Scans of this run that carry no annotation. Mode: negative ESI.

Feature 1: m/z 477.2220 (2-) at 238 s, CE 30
{101.0241, 9} {103.0034, 7} {103.0397, 3} {113.0240, 29} {115.0396, 6} {131.0345, 24} {143.0345, 6} {163.0606, 11} {193.0346, 39} {205.0712, 3} {338.1721, 100} {338.6736, 35} {339.1747, 6} {439.3198, 66} {440.3235, 18} {501.3191, 4} {677.3514, 39} {678.3545, 14}

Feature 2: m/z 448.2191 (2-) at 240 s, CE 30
{96.9598, 35} {121.0291, 13} {137.0239, 39} {145.0291, 60} {163.0388, 11} {256.9976, 8} {285.0393, 13} {289.2164, 10} {291.2313, 18} {303.2167, 11} {325.0587, 100} {326.0616, 36} {327.0572, 14} {327.2169, 8} {349.2715, 8} {389.2306, 17} {439.3182, 11} {811.4467, 17}

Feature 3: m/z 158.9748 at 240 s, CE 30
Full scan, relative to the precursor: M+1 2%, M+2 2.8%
{100.9333, 100} {101.9334, 6} {116.9284, 2} {158.9749, 3}

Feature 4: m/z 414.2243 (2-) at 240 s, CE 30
{87.0449, 24} {89.0243, 2} {99.0083, 3} {100.9333, 3} {113.0239, 9} {137.0239, 6} {169.1227, 3} {175.0243, 3} {193.0343, 7} {203.0817, 4} {351.0554, 18} {396.2129, 5} {414.2236, 100} {643.2949, 10} {644.2950, 4} {653.4229, 2} {741.4048, 8} {742.4075, 3}

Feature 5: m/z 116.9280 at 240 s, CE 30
{73.0292, 15} {74.0245, 1} {99.0084, 2} {99.9254, 3} {116.9281, 100}

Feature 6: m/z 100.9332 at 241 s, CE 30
{55.0188, 1} {57.0344, 1} {59.0136, 2} {73.0293, 4} {100.9332, 100}

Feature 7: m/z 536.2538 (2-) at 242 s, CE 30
{113.0241, 7} {143.0343, 5} {163.0606, 5} {205.0710, 8} {485.2373, 21} {485.7381, 8} {489.2404, 4} {498.2450, 100} {498.7465, 52} {499.2473, 11} {514.2401, 5} {520.2395, 5} {536.2521, 91} {645.3641, 6} {671.3784, 5} {953.4717, 40} {954.4732, 19} {955.4805, 4}

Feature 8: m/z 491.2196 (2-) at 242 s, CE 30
{113.0241, 21} {131.0345, 8} {193.0346, 30} {338.1721, 66} {338.6740, 19} {359.2781, 8} {396.1947, 9} {403.3202, 12} {439.3201, 22} {469.2239, 82} {469.7254, 34} {470.2326, 11} {491.2168, 100} {793.3975, 38} {794.4033, 16} {839.4014, 11} {881.4140, 19} {882.4128, 8}

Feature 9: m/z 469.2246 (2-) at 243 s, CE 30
{101.0241, 3} {113.0241, 6} {131.0346, 5} {143.0341, 4} {205.0710, 5} {330.1746, 7} {330.6768, 3} {396.1918, 3} {460.2181, 4} {467.3147, 7} {469.2243, 100} {485.3250, 13} {486.3269, 3} {567.3290, 5} {599.3570, 14} {600.3588, 5} {643.3464, 13} {644.3489, 5}

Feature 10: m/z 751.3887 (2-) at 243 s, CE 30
{617.3671, 2} {633.3608, 2} {647.3762, 7} {665.3873, 100} {666.3904, 23} {707.3975, 42} {708.4009, 11}

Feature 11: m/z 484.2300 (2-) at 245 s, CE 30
{101.0240, 5} {113.0241, 5} {115.0396, 2} {143.0343, 3} {163.0603, 3} {205.0707, 3} {411.2012, 3} {467.3142, 6} {475.2252, 4} {475.7230, 2} {484.2286, 100} {486.3281, 2} {567.3294, 3} {599.3563, 11} {600.3597, 4} {617.3683, 2} {643.3459, 11} {644.3497, 4}

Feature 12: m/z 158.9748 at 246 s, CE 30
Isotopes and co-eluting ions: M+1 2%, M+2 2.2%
{100.9333, 100} {101.9334, 5} {158.9748, 4}

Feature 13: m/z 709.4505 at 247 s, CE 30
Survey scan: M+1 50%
{88.9879, 4} {89.0241, 100}

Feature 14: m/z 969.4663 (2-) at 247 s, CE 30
{157.0135, 1} {205.0709, 1} {467.3148, 1} {485.3251, 2} {567.3309, 1} {599.3560, 3} {643.3456, 11} {644.3483, 2} {743.3992, 1} {761.4077, 4} {762.4078, 1} {779.4182, 1} {907.4655, 10} {908.4677, 3} {925.4791, 1} {951.4558, 2} {969.4657, 100} {971.4620, 1}

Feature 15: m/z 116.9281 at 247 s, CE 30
{73.0293, 16} {74.0246, 1} {99.0085, 2} {99.9255, 3} {116.9281, 100}

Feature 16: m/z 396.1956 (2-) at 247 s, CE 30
{85.0293, 12} {89.0242, 8} {99.0085, 3} {101.0240, 3} {113.0240, 5} {313.2372, 2} {330.1743, 3} {396.1952, 100} {467.3160, 5} {485.3256, 15} {486.3291, 5} {567.3307, 6} {599.3566, 14} {600.3618, 5} {617.3650, 2} {643.3463, 11} {644.3506, 4} {665.3539, 2}

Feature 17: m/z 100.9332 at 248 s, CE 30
{55.0187, 1} {57.0344, 1} {59.0137, 1} {73.0293, 3} {100.9332, 100}

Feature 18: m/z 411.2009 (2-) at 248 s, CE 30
{89.0242, 5} {99.0085, 3} {101.0241, 6} {113.0240, 5} {119.0346, 2} {311.2214, 2} {411.2004, 100} {437.3026, 2} {467.3150, 5} {485.3251, 8} {486.3290, 2} {567.3325, 4} {599.3571, 8} {600.3603, 3} {617.3669, 2} {643.3467, 10} {644.3501, 3} {695.3613, 2}

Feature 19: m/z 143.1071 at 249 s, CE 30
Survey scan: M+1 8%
{143.0699, 1} {143.0770, 1} {143.1072, 100} {143.1304, 1} {143.1370, 1}

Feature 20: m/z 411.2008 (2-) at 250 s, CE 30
{99.0085, 8} {101.0241, 5} {113.0241, 12} {191.0188, 5} {193.0341, 7} {313.2373, 8} {351.0554, 16} {368.2430, 4} {404.2107, 4} {412.7057, 24} {413.1522, 5} {413.2146, 100} {413.7178, 42} {414.2187, 12} {643.2936, 10} {644.2946, 5} {645.3554, 5} {740.3971, 5}

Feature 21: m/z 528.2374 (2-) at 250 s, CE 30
{113.0241, 6} {412.2081, 6} {454.2364, 8} {469.3296, 5} {476.2318, 12} {476.7322, 5} {485.2376, 18} {485.7387, 8} {486.2449, 7} {487.3393, 10} {506.2422, 100} {506.7440, 52} {507.2462, 11} {519.2506, 8} {569.3438, 4} {601.3717, 9} {645.3610, 21} {646.3646, 7}

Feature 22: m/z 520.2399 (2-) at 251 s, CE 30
{113.0242, 43} {114.0559, 12} {137.0240, 14} {153.0195, 15} {359.1829, 15} {399.0930, 13} {439.3212, 39} {470.2504, 31} {477.2402, 100} {477.7411, 51} {478.2440, 15} {498.2431, 14} {503.3003, 21} {809.4306, 41} {851.4321, 13} {937.4738, 32} {955.4933, 42} {956.4969, 26}

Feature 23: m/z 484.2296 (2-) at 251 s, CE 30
{101.0240, 9} {113.0240, 10} {163.0605, 5} {205.0709, 7} {462.2347, 12} {462.7361, 15} {463.2398, 11} {467.3142, 6} {484.2291, 100} {599.3568, 12} {643.3456, 15} {644.3504, 5} {779.4191, 14} {780.4240, 11} {781.4304, 6} {907.4653, 8} {908.4694, 8} {909.4699, 6}

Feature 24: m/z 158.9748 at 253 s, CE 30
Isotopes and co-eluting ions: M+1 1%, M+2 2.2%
{100.9332, 100} {101.9334, 6} {116.9282, 2} {158.9749, 3}

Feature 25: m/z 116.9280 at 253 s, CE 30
{73.0293, 15} {99.0085, 2} {99.9254, 3} {116.9281, 100}

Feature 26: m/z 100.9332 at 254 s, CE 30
{57.0344, 1} {59.0136, 1} {73.0292, 3} {100.9332, 100}

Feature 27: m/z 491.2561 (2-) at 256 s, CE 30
{113.0241, 11} {141.0917, 6} {291.2318, 5} {418.2270, 6} {433.3306, 30} {434.3342, 4} {439.3190, 6} {458.3328, 7} {470.2349, 6} {491.2545, 100} {675.4089, 14} {676.4112, 6} {795.4503, 6} {819.4506, 6} {837.4602, 73} {838.4641, 35} {839.4679, 7} {941.5067, 6}

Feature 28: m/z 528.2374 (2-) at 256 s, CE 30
{113.0238, 6} {381.2079, 5} {412.2084, 6} {449.2734, 8} {454.2381, 8} {469.3328, 6} {476.2327, 14} {476.7303, 7} {485.2375, 17} {485.7360, 7} {486.2445, 7} {487.3399, 12} {506.2423, 100} {506.7441, 49} {507.2453, 11} {601.3729, 12} {645.3614, 19} {646.3633, 5}

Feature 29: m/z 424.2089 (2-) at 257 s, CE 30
{96.9598, 28} {99.0448, 34} {101.0241, 30} {130.0869, 16} {271.1617, 92} {271.6633, 25} {404.2106, 14} {439.3197, 100} {440.3231, 23} {483.3095, 96} {484.3138, 32} {543.3300, 22} {643.3835, 17} {705.3832, 20} {747.3943, 34} {748.3951, 14} {791.4211, 15} {809.4283, 14}

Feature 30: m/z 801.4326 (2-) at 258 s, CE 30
{205.0704, 2} {485.3252, 5} {661.3563, 100} {662.3594, 33} {663.3632, 5} {939.4946, 3} {940.4962, 3} {941.5072, 78} {942.5104, 33} {943.5123, 6}

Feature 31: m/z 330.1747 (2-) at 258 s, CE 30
{75.0085, 13} {85.0292, 12} {87.0084, 2} {95.0134, 1} {113.0241, 8} {116.0110, 6} {157.0137, 2} {185.1176, 2} {299.0192, 2} {314.0422, 4} {315.0457, 3} {321.1694, 1} {330.1748, 100} {441.3368, 2} {485.3253, 34} {486.3291, 11} {487.3347, 2} {533.3103, 3}

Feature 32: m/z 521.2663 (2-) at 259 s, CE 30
{113.0241, 9} {143.0347, 2} {163.0609, 2} {205.0713, 3} {359.1768, 3} {397.2215, 3} {439.3147, 2} {470.2502, 21} {470.7517, 10} {471.2538, 2} {512.2592, 4} {521.2648, 100} {633.3983, 5} {717.4210, 2} {795.4502, 25} {796.4535, 10} {967.5240, 6} {968.5253, 3}

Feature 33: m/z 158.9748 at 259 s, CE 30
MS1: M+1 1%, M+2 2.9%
{100.9333, 100} {101.9334, 6} {116.9282, 2} {158.9749, 4}

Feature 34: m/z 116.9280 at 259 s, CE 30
{73.0293, 12} {99.0085, 1} {99.9254, 3} {116.9281, 100}

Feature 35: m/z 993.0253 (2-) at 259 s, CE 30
{163.0605, 3} {205.0710, 6} {615.3868, 2} {717.4177, 3} {911.4957, 4} {923.4955, 2} {933.4805, 4} {941.5068, 100} {942.5099, 49} {943.5125, 14} {957.4999, 2} {967.5256, 3} {981.5389, 2} {1043.5381, 81} {1044.5414, 43} {1045.5438, 13}

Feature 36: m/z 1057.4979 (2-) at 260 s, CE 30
{157.0136, 4} {205.0710, 4} {439.3196, 6} {601.3737, 3} {645.3612, 10} {763.4234, 4} {909.4803, 14} {910.4848, 4} {941.5067, 92} {942.5096, 40} {943.5119, 7} {971.4797, 5} {1012.4816, 9} {1013.4902, 100} {1014.4939, 33} {1087.4910, 5} {1129.5021, 33} {1130.5057, 17}

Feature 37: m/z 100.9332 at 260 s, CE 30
{57.0344, 1} {59.0136, 1} {73.0293, 3} {100.9333, 100}

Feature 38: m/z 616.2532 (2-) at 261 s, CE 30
{131.0343, 33} {143.0351, 11} {157.0141, 15} {163.0612, 21} {320.1624, 24} {425.1979, 100} {425.6991, 54} {426.1993, 11} {439.3196, 84} {440.3222, 23} {501.3190, 10} {564.2465, 23} {564.7524, 13} {587.3555, 12} {657.3635, 38} {658.3714, 16} {851.4057, 64} {852.3995, 26}

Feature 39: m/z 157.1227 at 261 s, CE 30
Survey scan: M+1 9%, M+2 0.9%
{98.9388, 2} {157.1227, 100}

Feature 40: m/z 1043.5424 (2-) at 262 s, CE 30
{157.0137, 2} {163.0605, 2} {205.0708, 3} {247.0807, 1} {559.3984, 1} {673.4298, 1} {717.4189, 3} {835.4834, 2} {941.5067, 2} {957.4991, 2} {967.5229, 3} {981.5364, 3} {982.5425, 1} {998.5012, 10} {999.5106, 45} {1000.5149, 12} {1025.5266, 2} {1043.5375, 100}

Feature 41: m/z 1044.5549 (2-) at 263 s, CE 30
{157.0136, 2} {163.0607, 3} {205.0710, 5} {717.4188, 4} {718.4233, 3} {835.4801, 2} {836.4830, 2} {941.5059, 4} {967.5231, 3} {968.5271, 3} {981.5364, 3} {982.5399, 4} {999.5115, 29} {1000.5151, 38} {1001.5178, 8} {1025.5234, 2} {1026.5336, 2} {1044.5405, 100}

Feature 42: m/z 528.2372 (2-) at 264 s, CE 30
{113.0240, 52} {131.0354, 11} {260.0334, 12} {359.1760, 14} {389.0403, 11} {439.3200, 65} {440.3255, 18} {449.2797, 10} {454.2411, 11} {476.2321, 13} {485.2410, 21} {485.7425, 11} {486.2452, 17} {487.3444, 10} {506.2426, 100} {506.7440, 39} {507.2444, 13} {645.3677, 17}

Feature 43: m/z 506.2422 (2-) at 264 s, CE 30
{113.0241, 11} {205.0708, 7} {381.2076, 9} {412.2085, 9} {454.2369, 27} {454.7387, 12} {469.3304, 8} {476.2313, 11} {476.7330, 6} {485.2375, 41} {485.7390, 19} {486.2434, 9} {487.3408, 20} {506.2431, 100} {601.3718, 24} {602.3752, 8} {645.3618, 27} {646.3651, 10}

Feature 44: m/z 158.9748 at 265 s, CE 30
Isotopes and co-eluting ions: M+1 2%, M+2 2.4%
{100.9333, 100} {101.9333, 6} {158.9749, 4}

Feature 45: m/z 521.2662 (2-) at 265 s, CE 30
{113.0240, 6} {143.0346, 2} {163.0605, 2} {205.0709, 3} {397.2216, 5} {397.7245, 2} {470.2493, 24} {470.7520, 10} {478.2451, 2} {478.7501, 4} {512.2604, 3} {521.2646, 100} {633.4008, 5} {717.4219, 2} {795.4492, 22} {796.4531, 11} {967.5246, 5} {968.5340, 3}

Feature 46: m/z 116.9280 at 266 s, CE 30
{73.0293, 15} {99.0085, 2} {99.9254, 4} {116.9281, 100}

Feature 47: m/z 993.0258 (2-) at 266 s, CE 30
{163.0606, 4} {205.0709, 6} {615.3878, 2} {717.4200, 3} {923.4979, 2} {941.5071, 100} {942.5104, 54} {943.5136, 15} {967.5256, 2} {981.5435, 3} {1043.5387, 79} {1044.5414, 45} {1045.5442, 12}

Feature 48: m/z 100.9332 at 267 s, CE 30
{73.0293, 1} {100.9332, 100}

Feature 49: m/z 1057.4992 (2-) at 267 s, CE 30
{157.0136, 4} {205.0709, 5} {439.3197, 8} {601.3719, 4} {645.3609, 11} {763.4237, 4} {909.4804, 14} {910.4860, 7} {941.5068, 100} {942.5102, 51} {943.5120, 13} {971.4805, 5} {1013.4906, 92} {1014.4941, 52} {1087.4949, 5} {1129.5023, 38} {1130.5063, 22} {1131.5066, 7}

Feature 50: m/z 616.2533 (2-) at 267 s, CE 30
{131.0343, 34} {163.0601, 21} {185.1186, 11} {291.1970, 10} {309.2073, 15} {320.1609, 15} {327.2175, 12} {425.1973, 100} {425.6990, 51} {439.3199, 88} {440.3239, 19} {501.3224, 12} {564.2475, 24} {564.7496, 15} {657.3610, 34} {658.3650, 12} {851.4018, 70} {852.4059, 29}

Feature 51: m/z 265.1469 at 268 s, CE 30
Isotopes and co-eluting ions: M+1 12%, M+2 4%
{96.9598, 26} {265.1468, 100}

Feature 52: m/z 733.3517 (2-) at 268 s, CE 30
{153.0186, 17} {154.0225, 5} {157.0139, 5} {171.1022, 13} {175.0244, 6} {235.1693, 22} {275.2006, 68} {276.2052, 9} {291.1947, 21} {293.2110, 100} {294.2147, 14} {439.3202, 13} {689.3875, 56} {690.3893, 14} {733.3531, 23} {1129.5033, 49} {1130.5078, 31} {1131.5060, 7}

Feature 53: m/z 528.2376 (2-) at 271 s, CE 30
{113.0240, 100} {131.0344, 23} {175.0251, 15} {359.1776, 73} {359.6790, 27} {439.3205, 75} {440.3242, 24} {447.2557, 15} {470.2501, 24} {470.7499, 14} {485.2359, 15} {486.2467, 22} {505.2356, 42} {505.7371, 46} {506.2412, 75} {506.7434, 25} {719.3634, 34} {795.4465, 23}

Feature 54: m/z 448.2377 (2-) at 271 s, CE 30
{99.0083, 4} {101.0241, 11} {113.0240, 9} {137.0238, 20} {156.8941, 3} {396.2140, 4} {397.2211, 22} {397.7229, 9} {448.2360, 100} {633.3978, 30} {634.4017, 10} {779.4188, 7} {780.4238, 3} {793.4360, 5} {794.4424, 7} {795.4476, 3} {821.4661, 10} {822.4677, 5}

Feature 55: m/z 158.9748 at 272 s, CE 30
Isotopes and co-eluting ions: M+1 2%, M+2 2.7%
{100.9333, 100} {101.9334, 6} {158.9749, 3}

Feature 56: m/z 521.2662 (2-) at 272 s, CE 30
{113.0240, 7} {143.0345, 3} {397.2216, 4} {470.2500, 24} {470.7513, 11} {478.2473, 8} {478.7487, 7} {499.2511, 4} {499.7541, 5} {512.2607, 4} {521.2651, 100} {633.3984, 7} {795.4497, 31} {796.4533, 13} {957.4966, 3} {958.5024, 3} {967.5212, 6} {982.5040, 3}

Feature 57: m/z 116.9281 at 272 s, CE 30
{73.0293, 14} {99.0085, 2} {99.9254, 3} {116.9281, 100}

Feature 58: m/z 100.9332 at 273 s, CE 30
{73.0293, 1} {100.9332, 100}

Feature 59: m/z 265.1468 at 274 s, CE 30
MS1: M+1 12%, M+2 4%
{96.9597, 26} {265.1468, 100}

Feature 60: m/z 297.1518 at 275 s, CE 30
{109.1020, 10} {110.1053, 8} {171.1024, 3} {172.1052, 4} {183.1380, 5} {184.1415, 8} {185.1176, 72} {186.1210, 100} {187.1231, 13} {226.1521, 7} {253.2556, 2} {278.2196, 53} {279.2234, 8} {297.1521, 39}

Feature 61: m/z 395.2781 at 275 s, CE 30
{96.9598, 100} {256.9964, 51} {257.9993, 2} {395.2745, 3}

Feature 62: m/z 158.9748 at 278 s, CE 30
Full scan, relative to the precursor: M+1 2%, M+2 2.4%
{100.9332, 100} {101.9334, 6} {158.9748, 4}

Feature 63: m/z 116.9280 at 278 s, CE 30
{73.0293, 15} {99.0085, 2} {99.9255, 4} {116.9281, 100}

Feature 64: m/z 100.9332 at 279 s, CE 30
{73.0293, 1} {100.9333, 100}

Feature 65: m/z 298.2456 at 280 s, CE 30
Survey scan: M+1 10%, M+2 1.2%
{183.1383, 2} {197.1539, 2} {279.2318, 4} {295.2275, 2} {298.2455, 100}

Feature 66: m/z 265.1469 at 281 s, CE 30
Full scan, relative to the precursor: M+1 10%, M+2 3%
{96.9597, 28} {265.1467, 100}

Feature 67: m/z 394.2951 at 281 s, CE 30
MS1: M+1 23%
{96.9597, 100} {256.9963, 57}

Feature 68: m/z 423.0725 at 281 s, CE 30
{96.9597, 2} {130.0869, 100} {131.0905, 7} {165.1276, 3} {167.1431, 4} {183.1382, 14} {211.1332, 12} {213.1489, 6} {229.1438, 3} {279.1947, 3} {291.1957, 3} {296.1852, 3} {336.2158, 3} {345.2420, 3} {363.2518, 3} {376.2466, 3} {404.2797, 13} {405.2827, 5}

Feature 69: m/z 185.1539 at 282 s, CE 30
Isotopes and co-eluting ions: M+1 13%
{185.1215, 14} {185.1539, 100} {185.1981, 1}

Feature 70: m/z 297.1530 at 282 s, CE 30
{183.1389, 11} {185.1176, 100} {279.2319, 22} {295.2274, 9} {297.1533, 16}

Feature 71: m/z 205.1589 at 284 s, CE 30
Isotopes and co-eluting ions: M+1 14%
{164.0713, 1} {205.1590, 100}

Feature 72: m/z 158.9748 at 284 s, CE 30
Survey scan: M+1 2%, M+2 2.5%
{100.9333, 100} {101.9334, 6} {158.9750, 3}

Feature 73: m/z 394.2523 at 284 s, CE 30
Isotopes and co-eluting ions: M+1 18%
{96.9597, 100} {116.0713, 2} {256.9963, 46}

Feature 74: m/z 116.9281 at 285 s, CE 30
{73.0293, 15} {99.0085, 2} {99.9254, 3} {116.9281, 100}

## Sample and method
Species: Medicago sativa (alfalfa silage)
Instrument: Thermo Orbitrap Exploris 120
Preparation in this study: Freeze-dried silage extracted with methanol:acetonitrile:water (2:2:1) with internal standards, sonicated. Kinetex C18 UPLC, Orbitrap Exploris 120, positive and negative ESI, data-dependent MS/MS.
Material: alfalfa silage
Method: negative mode
Treatment: no inoculation (water spray control)
Sample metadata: chromatography: Reversed phase; Phenomenex Kinetex HILIC (50 x 2.1 mm, 2.6 μm); factor: No inoculation
Project: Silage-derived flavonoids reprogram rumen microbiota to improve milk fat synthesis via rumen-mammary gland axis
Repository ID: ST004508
